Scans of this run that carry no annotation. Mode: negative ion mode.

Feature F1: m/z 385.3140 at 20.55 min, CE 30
59.014 53
113.061 34
369.286 100
385.314 54

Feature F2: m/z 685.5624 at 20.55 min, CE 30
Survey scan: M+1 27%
147.536 93
161.972 88
236.099 87
263.068 100

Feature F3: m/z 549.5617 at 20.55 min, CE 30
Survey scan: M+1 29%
126.062 8
135.044 10
240.824 8
309.888 8
549.562 100

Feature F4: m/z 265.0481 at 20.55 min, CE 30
74.994 23
104.019 22
121.029 100

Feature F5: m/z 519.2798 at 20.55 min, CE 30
110.336 43
112.985 100
143.263 50

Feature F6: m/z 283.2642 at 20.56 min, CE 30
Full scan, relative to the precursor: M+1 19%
283.199 1
283.264 100
283.329 1
283.347 1

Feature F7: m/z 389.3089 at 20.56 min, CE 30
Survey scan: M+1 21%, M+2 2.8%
59.014 100
100.933 1
369.283 2

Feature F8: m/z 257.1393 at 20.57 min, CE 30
59.014 31
87.009 35
171.136 30
257.141 100

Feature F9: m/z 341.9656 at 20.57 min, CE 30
51.998 7
59.014 8
68.996 19
77.891 10
83.048 8
112.986 100
156.023 8
233.067 8
239.043 10

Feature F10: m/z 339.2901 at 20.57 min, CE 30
249.159 16
294.260 19
339.287 100

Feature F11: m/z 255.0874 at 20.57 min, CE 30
255.163 1
255.201 4
255.233 100

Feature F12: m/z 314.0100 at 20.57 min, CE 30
59.014 52
87.009 47
91.022 100

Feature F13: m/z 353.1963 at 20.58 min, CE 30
353.344 94
475.246 65
566.575 61
687.982 68
1159.480 69
2445.227 80
3443.575 100

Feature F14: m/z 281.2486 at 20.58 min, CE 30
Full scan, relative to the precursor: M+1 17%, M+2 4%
116.972 1
281.249 100

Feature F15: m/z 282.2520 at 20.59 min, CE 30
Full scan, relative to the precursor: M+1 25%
54.832 7
66.323 5
83.232 5
95.228 5
117.183 5
154.864 5
282.252 100

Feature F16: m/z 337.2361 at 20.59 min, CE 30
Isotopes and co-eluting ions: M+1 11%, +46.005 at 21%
57.287 14
59.014 16
68.793 14
77.907 15
84.773 13
255.232 100

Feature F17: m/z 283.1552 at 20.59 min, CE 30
283.264 100
283.346 1

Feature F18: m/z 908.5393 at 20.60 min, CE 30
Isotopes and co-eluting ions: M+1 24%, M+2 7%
340.076 93
436.058 89
724.232 96
849.584 100

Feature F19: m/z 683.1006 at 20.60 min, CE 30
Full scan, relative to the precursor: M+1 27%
88.118 93
124.026 94
130.036 100
171.879 97
278.076 88

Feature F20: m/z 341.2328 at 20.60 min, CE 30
61.988 12
68.996 15
98.074 13
112.985 100
149.984 12
158.932 14
341.235 17

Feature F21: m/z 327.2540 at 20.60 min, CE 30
59.014 100
59.320 39
86.232 43
327.256 62

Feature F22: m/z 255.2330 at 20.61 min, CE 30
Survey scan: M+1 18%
173.046 1
255.233 100

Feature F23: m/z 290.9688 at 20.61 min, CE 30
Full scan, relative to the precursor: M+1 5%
59.014 8
61.988 100
76.321 3
80.207 3
120.671 4
193.399 3
278.950 3

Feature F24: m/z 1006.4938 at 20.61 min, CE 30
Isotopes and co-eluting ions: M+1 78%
237.241 84
278.900 100
344.062 72
458.831 77

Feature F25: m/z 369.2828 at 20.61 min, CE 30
59.014 34
61.988 13
99.009 23
369.282 100

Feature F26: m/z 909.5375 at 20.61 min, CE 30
193.137 85
193.160 100
199.906 85
392.152 98
435.874 97

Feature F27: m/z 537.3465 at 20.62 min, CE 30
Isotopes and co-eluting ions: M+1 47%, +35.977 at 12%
59.014 100
138.013 32
477.325 79

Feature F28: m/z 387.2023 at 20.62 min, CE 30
59.014 100
100.934 41
141.017 97
170.946 31
369.284 35
387.201 57

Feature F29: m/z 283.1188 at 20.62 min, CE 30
282.252 1
283.199 1
283.264 100
283.347 1

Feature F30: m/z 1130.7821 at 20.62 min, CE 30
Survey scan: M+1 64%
283.264 100
508.551 19
943.833 19

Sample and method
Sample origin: Caenorhabditis elegans
MS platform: Thermo Orbitrap ID-X Tribrid
Preparation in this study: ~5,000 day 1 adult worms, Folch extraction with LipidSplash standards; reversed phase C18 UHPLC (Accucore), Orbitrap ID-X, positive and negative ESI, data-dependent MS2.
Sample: time: day 1 adult; material: whole worms (day 1 adults); method: negative mode lipidomics, C18; genotype: osm-8(dr170) mutant; medium: NGM plates with OP50, 51 mM NaCl
Dataset: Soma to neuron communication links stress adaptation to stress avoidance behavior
